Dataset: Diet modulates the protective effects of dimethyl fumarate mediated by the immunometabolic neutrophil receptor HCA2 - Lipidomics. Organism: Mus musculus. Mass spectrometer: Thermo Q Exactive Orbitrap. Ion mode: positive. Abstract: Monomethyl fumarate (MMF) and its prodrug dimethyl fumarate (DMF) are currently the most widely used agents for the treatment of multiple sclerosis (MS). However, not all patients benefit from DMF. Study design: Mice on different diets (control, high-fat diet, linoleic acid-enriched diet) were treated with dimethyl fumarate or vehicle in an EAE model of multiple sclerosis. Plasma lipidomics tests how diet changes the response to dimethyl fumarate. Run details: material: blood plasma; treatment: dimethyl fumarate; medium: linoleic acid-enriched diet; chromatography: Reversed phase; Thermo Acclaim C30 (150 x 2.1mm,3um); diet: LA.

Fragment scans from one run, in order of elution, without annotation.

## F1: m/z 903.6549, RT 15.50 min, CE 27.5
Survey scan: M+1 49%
652.6024 [100], 776.5958 [59], 86.0966 [26], 835.6685 [17], 184.0736 [13], 146.9820 [12], 91.9534 [9], 612.6088 [4], 776.4589 [3], 403.9603 [3], 300.2379 [3], 332.0092 [3], 378.4642 [2], 742.4005 [2], 71.0733 [2], 313.1129 [2], 472.0620 [2], 269.1470 [2], 118.0431 [2], 69.9547 [2]

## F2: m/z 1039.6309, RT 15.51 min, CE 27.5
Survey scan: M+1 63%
652.6036 [100], 776.5944 [78], 835.6671 [22], 86.0965 [22], 91.9532 [18], 167.1331 [11], 647.1367 [10], 652.5157 [10], 268.2363 [10]

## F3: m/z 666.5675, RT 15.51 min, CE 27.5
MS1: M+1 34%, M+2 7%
91.9519 [100], 263.5484 [33], 474.9039 [29], 122.3215 [29], 61.9051 [25], 67.4122 [23], 73.4336 [23]

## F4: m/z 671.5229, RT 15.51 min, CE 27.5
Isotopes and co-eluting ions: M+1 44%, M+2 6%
671.5217 [100], 615.4594 [27], 91.9485 [25], 91.9543 [21], 567.4403 [17], 67.9720 [10]

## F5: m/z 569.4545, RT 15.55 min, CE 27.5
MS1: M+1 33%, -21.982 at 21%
569.4587 [100], 91.9528 [64], 91.9476 [19], 188.1249 [19], 58.0182 [16]

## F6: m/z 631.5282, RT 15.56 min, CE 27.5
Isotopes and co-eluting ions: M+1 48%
91.9491 [100], 631.5316 [98], 264.2700 [50], 340.2634 [36], 235.8482 [34], 483.4099 [34], 268.0190 [33], 139.8539 [32], 333.2143 [30]

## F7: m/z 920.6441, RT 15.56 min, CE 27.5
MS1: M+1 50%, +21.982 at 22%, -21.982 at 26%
652.6050 [100], 184.0738 [58], 91.9543 [43], 776.5927 [41], 86.0967 [35], 91.9482 [31], 644.4341 [21], 612.3870 [18], 514.3388 [18], 113.8968 [17], 344.9274 [17], 167.9666 [17]

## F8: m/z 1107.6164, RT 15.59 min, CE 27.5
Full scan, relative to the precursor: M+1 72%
652.6053 [100], 91.9517 [96], 776.5958 [90], 835.6636 [49], 726.7520 [21], 682.4525 [19], 144.0502 [18], 86.0966 [18], 91.9469 [18], 587.1061 [18], 377.8785 [18], 171.8223 [17], 303.2052 [17], 135.0814 [17]

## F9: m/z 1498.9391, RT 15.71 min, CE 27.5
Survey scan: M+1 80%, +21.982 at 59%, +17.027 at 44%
204.0872 [100], 186.0766 [87], 264.2685 [69], 126.0559 [35], 144.0663 [19], 252.2693 [18], 138.0562 [17], 282.2813 [16], 646.6490 [15], 1432.6311 [14], 1474.2540 [14], 533.4597 [14], 708.7938 [13], 256.3069 [13], 290.0891 [12], 132.0782 [11], 119.1158 [11]

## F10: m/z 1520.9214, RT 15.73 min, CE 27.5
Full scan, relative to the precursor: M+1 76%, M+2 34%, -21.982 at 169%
1213.8263 [100], 379.7477 [8], 355.6649 [7], 262.0447 [7]

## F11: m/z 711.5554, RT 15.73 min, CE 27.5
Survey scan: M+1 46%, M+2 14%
91.9511 [100], 711.5577 [64], 617.8198 [17], 256.0545 [14], 678.4343 [14], 225.2234 [14], 284.1858 [13], 206.1612 [13], 65.9164 [11], 88.1030 [11], 69.0706 [10]

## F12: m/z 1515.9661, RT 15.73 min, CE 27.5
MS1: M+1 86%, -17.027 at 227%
204.0870 [100], 264.2699 [71], 186.0774 [59], 126.0551 [31], 138.0559 [23], 666.6165 [22], 828.7339 [21], 596.9927 [21], 224.6597 [19], 527.1309 [19], 155.5389 [18], 168.0140 [18], 527.0294 [17], 177.7471 [16], 198.4545 [16]

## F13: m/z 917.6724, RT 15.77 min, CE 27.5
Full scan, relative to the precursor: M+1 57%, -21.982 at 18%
666.6194 [100], 790.6078 [64], 91.9498 [37], 146.9822 [26], 86.0964 [16], 111.0120 [12], 123.9269 [10], 185.0404 [9]

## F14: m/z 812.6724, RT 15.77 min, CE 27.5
184.0739 [100], 146.9819 [12], 629.6084 [11], 86.0967 [10], 91.9503 [6], 632.6329 [6], 753.5920 [5], 185.0773 [3], 607.6239 [2], 284.2964 [2], 272.0402 [2], 124.0280 [1]

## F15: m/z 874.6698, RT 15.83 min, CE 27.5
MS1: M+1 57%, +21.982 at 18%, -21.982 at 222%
184.0739 [100], 91.9536 [12], 86.0967 [9], 146.9825 [9], 828.1776 [8], 533.1857 [7], 267.2611 [7], 691.6100 [7], 248.9315 [6], 100.8971 [6], 422.4023 [6], 389.9962 [6], 79.0451 [6], 149.1261 [5]

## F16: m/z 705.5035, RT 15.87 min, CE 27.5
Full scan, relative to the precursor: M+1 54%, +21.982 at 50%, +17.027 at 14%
91.9525 [100], 453.2194 [86], 579.3578 [70], 705.5003 [62], 327.0786 [33], 71.0858 [29], 229.8700 [28], 57.0703 [28], 85.1018 [27], 59.9266 [26], 101.9993 [26]

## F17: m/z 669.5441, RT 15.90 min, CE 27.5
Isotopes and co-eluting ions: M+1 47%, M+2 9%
669.5416 [100], 91.9502 [23], 187.1201 [9], 80.8824 [9], 473.7372 [8], 574.4833 [8], 63.0004 [7]

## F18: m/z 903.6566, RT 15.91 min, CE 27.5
184.0740 [100], 652.6026 [37], 776.5922 [23], 86.0968 [13], 91.9535 [12], 835.6649 [8], 185.0772 [7], 146.9821 [5], 527.7193 [4], 182.8080 [4], 102.8974 [3], 305.8264 [3]

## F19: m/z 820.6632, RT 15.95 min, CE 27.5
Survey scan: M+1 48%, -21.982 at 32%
820.6662 [100], 184.0743 [18], 91.9496 [12], 756.3329 [4], 613.1972 [4], 237.1446 [4], 272.9207 [4], 406.1264 [3], 682.3684 [3], 553.2045 [3], 87.9370 [3]

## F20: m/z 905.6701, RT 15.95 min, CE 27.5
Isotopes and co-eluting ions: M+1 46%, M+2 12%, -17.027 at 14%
184.0738 [100], 640.5983 [98], 764.5904 [66], 86.0967 [42], 91.9493 [35], 823.6587 [29], 146.9825 [28], 91.9553 [26], 654.6138 [24], 185.0784 [18], 412.7822 [14], 167.0515 [13], 326.0551 [13]

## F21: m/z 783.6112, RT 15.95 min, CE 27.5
184.0739 [100], 91.9493 [11], 364.2923 [9], 146.9822 [9], 185.0777 [9], 363.2914 [8], 86.0966 [6], 129.0554 [5], 95.0861 [4], 205.1948 [4], 271.2431 [4], 421.3309 [4], 600.5021 [4], 688.0985 [4], 135.1170 [3], 722.7429 [3], 270.1422 [3], 322.3504 [3], 389.1285 [3], 425.3962 [3], 62.9425 [3], 104.1076 [3]

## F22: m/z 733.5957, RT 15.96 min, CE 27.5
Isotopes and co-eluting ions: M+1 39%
184.0736 [100], 733.5922 [90], 91.9500 [32], 489.3931 [24], 461.3598 [22], 505.3886 [21], 533.4198 [20], 299.2219 [17], 436.8689 [16], 676.4225 [16], 385.8334 [16], 163.1597 [16], 220.7669 [16], 467.4151 [14], 183.1749 [14], 254.8509 [14], 317.9600 [14], 57.0706 [13]

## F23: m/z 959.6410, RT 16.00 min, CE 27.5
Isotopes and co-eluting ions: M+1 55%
640.6021 [100], 764.5953 [67], 823.6615 [17], 146.9825 [17], 86.0965 [16], 91.9516 [13], 621.2697 [4], 333.8740 [3], 84.9546 [3], 155.0956 [3], 428.4174 [3], 312.3725 [3], 135.8293 [3], 466.4512 [3]

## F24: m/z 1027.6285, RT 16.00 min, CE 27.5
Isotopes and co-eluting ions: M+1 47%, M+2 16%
640.6021 [100], 764.5956 [90], 823.6696 [41], 86.0967 [19], 91.9493 [12], 146.9824 [11], 91.9550 [8], 640.4954 [6], 533.6868 [5], 889.2909 [5], 169.8168 [5], 87.9589 [4]

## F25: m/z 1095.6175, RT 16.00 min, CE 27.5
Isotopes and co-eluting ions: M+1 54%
764.5944 [100], 640.6016 [91], 823.6701 [45], 91.9494 [26], 86.0968 [14], 146.9824 [13], 764.4712 [9], 441.2492 [8], 734.3279 [8], 101.9375 [6]

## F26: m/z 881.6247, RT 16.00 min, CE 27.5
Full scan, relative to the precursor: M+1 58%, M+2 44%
640.6014 [100], 764.5972 [74], 823.6559 [25], 86.0967 [24], 184.0735 [22], 91.9546 [19], 146.9823 [18], 91.9490 [15], 688.9914 [11], 548.4368 [11], 413.1843 [10], 359.2690 [9], 260.2430 [9]

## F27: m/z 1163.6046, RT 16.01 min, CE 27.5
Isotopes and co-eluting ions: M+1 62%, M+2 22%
764.5969 [100], 640.6035 [83], 823.6682 [57], 91.9513 [37], 86.0969 [25], 744.0512 [13], 146.9822 [13], 323.0732 [12], 764.4871 [11]

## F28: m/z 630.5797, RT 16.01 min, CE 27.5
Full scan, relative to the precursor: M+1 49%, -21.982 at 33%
630.5818 [100], 91.9511 [25], 262.2533 [21], 230.9987 [7], 550.6913 [7], 362.8885 [6], 123.1521 [6], 60.0445 [5], 62.9906 [5]

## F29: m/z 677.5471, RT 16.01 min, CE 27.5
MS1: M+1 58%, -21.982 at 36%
677.5503 [100], 91.9499 [65], 467.0339 [14], 405.2071 [14], 180.2308 [14], 106.9011 [12]

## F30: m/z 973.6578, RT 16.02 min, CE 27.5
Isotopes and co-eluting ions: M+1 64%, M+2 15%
764.5929 [100], 640.5988 [100], 91.9547 [42], 91.9485 [33], 823.6680 [24], 86.0966 [21], 245.0288 [19], 778.5888 [19], 921.8972 [19], 146.9826 [19], 277.8175 [17], 98.0261 [17], 332.2940 [17], 221.8669 [15]

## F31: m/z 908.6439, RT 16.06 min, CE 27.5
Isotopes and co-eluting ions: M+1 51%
640.6040 [100], 764.5964 [55], 86.0967 [29], 146.9821 [18], 91.9542 [16], 91.9483 [14], 823.6574 [13], 332.0272 [10], 515.0013 [9], 91.9102 [8], 430.9271 [8], 204.2251 [8], 136.9208 [8], 276.0719 [7]

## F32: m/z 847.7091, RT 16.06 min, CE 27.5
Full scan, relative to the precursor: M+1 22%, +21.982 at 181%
239.0954 [100], 91.9513 [73], 225.0447 [63], 667.6425 [59], 167.0564 [46], 299.0638 [46], 282.2813 [43], 184.0738 [40], 283.2845 [34], 60.0450 [31], 226.0458 [27], 240.0978 [27], 300.0643 [23], 63.0945 [19], 221.0849 [18], 649.6388 [18], 127.8604 [18], 73.0468 [18], 264.2715 [17], 247.1288 [17], 125.8987 [17], 143.0917 [16]

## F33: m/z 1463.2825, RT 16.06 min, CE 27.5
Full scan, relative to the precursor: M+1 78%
640.6015 [100], 764.5947 [86], 823.6635 [33], 641.6136 [14], 383.8760 [13], 446.2693 [13], 415.8651 [12]

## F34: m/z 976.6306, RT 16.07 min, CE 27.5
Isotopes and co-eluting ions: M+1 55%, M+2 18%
640.6010 [100], 91.9481 [48], 764.5881 [45], 91.9543 [39], 86.0968 [30], 466.1978 [18], 910.4568 [18], 183.8250 [18], 282.3513 [17], 112.1069 [16], 552.9667 [15]

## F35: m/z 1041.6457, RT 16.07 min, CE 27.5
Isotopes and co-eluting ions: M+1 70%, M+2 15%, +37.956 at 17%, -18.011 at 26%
640.6039 [100], 764.5973 [96], 823.6624 [50], 91.9541 [36], 91.9483 [29], 86.0966 [20], 868.9599 [18], 913.9102 [18], 476.7959 [17], 188.7975 [16], 127.0905 [13]

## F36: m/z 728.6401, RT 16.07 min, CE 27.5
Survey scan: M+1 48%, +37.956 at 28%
91.9528 [100], 91.9477 [38], 404.9290 [33], 287.1367 [29], 70.0748 [25]

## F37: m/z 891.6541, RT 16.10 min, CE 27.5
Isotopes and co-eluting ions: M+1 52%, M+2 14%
640.6024 [100], 764.5950 [69], 86.0966 [25], 823.6668 [17], 146.9823 [16], 84.9552 [3], 600.6127 [3], 91.9494 [3], 618.6214 [1], 71.0733 [1], 764.7047 [1], 193.1994 [1], 706.0063 [1], 160.1468 [1]

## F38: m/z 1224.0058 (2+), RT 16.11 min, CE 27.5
640.6011 [100], 764.5959 [99], 823.6701 [67], 765.5955 [32], 641.6053 [24], 824.6659 [21], 963.7055 [15], 1378.1956 [15], 601.6635 [13], 609.0217 [11], 280.5652 [10], 427.9746 [10], 286.9571 [10], 229.3300 [9], 245.5775 [8], 195.2237 [8], 168.3991 [7]

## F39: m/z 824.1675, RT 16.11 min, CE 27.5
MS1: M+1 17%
640.6022 [100], 86.0966 [31], 764.5949 [30], 146.9822 [29], 641.6068 [21], 91.9510 [9], 765.5914 [7], 618.6227 [3], 261.1704 [2], 119.1612 [2], 345.9477 [2], 136.8266 [2], 84.9546 [2], 641.5264 [2], 372.1290 [2]

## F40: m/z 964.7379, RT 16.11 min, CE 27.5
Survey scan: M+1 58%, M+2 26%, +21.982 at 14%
605.5535 [100], 91.9527 [58], 219.1762 [23], 720.6169 [15], 203.2398 [15], 586.2607 [15], 445.3154 [14], 404.7328 [14], 778.4680 [13], 562.9302 [13], 171.8716 [11]

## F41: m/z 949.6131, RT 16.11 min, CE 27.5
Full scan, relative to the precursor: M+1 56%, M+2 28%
640.6024 [100], 91.9508 [74], 764.5905 [43], 790.8621 [23], 640.4348 [21], 86.0970 [21], 647.6818 [19], 67.9710 [13]

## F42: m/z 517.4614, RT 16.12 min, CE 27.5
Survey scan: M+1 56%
517.4631 [100], 91.9523 [18], 247.1689 [9], 149.0975 [8], 205.1594 [8], 190.1507 [7], 86.0376 [7], 298.8415 [7], 190.2422 [7], 62.8956 [6], 101.0340 [6], 65.9393 [5], 55.0370 [5]

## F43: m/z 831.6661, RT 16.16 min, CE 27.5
184.0740 [100], 185.0771 [7], 91.9507 [7], 86.0969 [4], 779.6125 [2], 239.0963 [2], 437.2121 [2], 382.2150 [2], 225.0448 [2], 73.0306 [2], 77.0691 [2], 117.0794 [2], 68.9859 [1]

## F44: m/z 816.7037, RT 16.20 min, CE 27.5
184.0740 [100], 185.0775 [7], 86.0968 [4], 91.9548 [3], 91.9485 [2], 104.1076 [2], 763.7712 [1], 723.4969 [1], 192.8940 [1], 125.0005 [1], 504.1386 [1]

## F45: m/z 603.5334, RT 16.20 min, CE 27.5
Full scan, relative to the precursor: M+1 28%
603.5334 [100], 91.9525 [56], 194.7758 [21], 64.8930 [17]

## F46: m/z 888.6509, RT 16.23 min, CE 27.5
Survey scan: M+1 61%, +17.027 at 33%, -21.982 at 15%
820.6680 [100], 91.9507 [45], 223.2467 [12], 125.9056 [11], 76.1013 [10], 178.8579 [10], 72.9303 [9]

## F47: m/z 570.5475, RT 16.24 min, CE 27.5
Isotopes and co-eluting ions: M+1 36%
570.5489 [100], 95.0861 [93], 83.0859 [72], 69.0700 [61], 85.1016 [56], 326.2473 [53], 346.0400 [53], 57.0704 [49], 398.6881 [49], 91.9540 [49], 536.6482 [49], 193.9854 [47], 81.0702 [47], 301.7093 [46], 110.8823 [42]

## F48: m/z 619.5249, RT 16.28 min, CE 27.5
264.2694 [100], 265.2728 [79], 282.2798 [16], 252.2697 [12], 283.2830 [12], 619.5292 [8], 253.2727 [6], 91.9524 [5], 251.2573 [3], 60.0449 [3], 71.0860 [3], 250.2542 [3], 355.3774 [3], 601.6138 [2], 57.0705 [2], 121.1021 [2], 596.3616 [2], 97.1018 [2], 82.0658 [2], 79.0543 [1], 354.3703 [1], 111.1168 [1]

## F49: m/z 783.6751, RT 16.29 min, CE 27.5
184.0739 [100], 265.2721 [50], 264.2693 [32], 266.2754 [21], 91.9490 [15], 185.0777 [10], 283.2822 [8], 582.2736 [7], 754.3863 [7], 515.1406 [6], 584.0590 [6], 92.0127 [5], 150.9846 [5]

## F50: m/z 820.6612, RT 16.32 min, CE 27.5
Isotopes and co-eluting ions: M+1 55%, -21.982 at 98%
820.6664 [100], 184.0746 [3], 91.9499 [3], 362.2563 [1], 83.9450 [1]

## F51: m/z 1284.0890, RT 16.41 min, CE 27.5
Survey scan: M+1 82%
661.5384 [100], 645.5463 [52], 91.9498 [40], 439.3793 [23], 461.3615 [20], 91.9560 [12], 916.4760 [6], 1067.7618 [6], 889.2904 [6], 1235.7504 [6], 140.8326 [5]

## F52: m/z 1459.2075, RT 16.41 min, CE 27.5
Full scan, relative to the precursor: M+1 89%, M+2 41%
820.6663 [100], 948.1376 [5], 300.2357 [5], 347.7686 [5], 1327.7308 [5], 1187.2362 [4], 145.0532 [4], 1034.5654 [4]

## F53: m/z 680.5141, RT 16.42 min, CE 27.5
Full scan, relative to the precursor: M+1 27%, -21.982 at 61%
91.9523 [100], 117.0201 [26], 266.8944 [25], 118.1147 [25], 255.0226 [25], 106.1181 [24], 54.9655 [21]

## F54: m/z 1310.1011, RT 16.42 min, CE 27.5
91.9523 [100], 671.5616 [62], 661.5374 [61], 926.2761 [18], 421.2170 [18], 636.4019 [17]

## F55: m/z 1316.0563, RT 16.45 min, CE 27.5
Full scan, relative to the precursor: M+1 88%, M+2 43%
91.9503 [100], 676.6235 [92], 677.6219 [87], 584.2946 [52], 340.9789 [51], 311.2677 [50], 1053.6683 [50], 205.8159 [46], 99.0222 [45], 307.8657 [42], 332.3212 [41]

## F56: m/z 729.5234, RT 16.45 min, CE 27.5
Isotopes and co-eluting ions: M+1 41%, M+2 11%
661.5404 [100], 461.3628 [26], 439.3794 [25], 91.9502 [24], 90.9767 [6], 433.3315 [6], 624.0075 [5], 502.5125 [4], 59.0913 [3], 52.9280 [3]

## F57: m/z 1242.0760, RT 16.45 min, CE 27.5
661.5402 [100], 603.5338 [89], 439.3789 [24], 91.9531 [23], 461.3622 [21], 932.0966 [8], 433.3311 [8], 231.1879 [7], 232.1754 [6], 199.9555 [6]

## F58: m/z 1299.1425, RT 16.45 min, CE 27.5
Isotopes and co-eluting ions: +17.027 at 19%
661.5399 [100], 439.3810 [23], 461.3607 [17], 91.9542 [8], 183.1749 [7], 441.3858 [5], 440.3839 [5], 91.9480 [5], 467.4106 [4], 433.3280 [4], 411.3474 [4], 109.1014 [2], 489.3963 [2], 184.1777 [2], 143.0981 [2], 97.1017 [2]

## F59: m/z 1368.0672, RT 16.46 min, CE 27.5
661.5398 [100], 461.3578 [12], 439.3817 [9], 257.8558 [8], 590.3234 [8], 529.2517 [7], 539.7761 [7], 141.1276 [6]

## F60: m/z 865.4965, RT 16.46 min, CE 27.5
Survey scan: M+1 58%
90.9769 [100], 158.9649 [58], 91.9483 [43], 91.9542 [40], 790.4457 [26], 510.0489 [25], 349.1477 [23], 170.0825 [22], 353.0347 [21], 68.0438 [21], 139.8374 [20], 80.9227 [17]
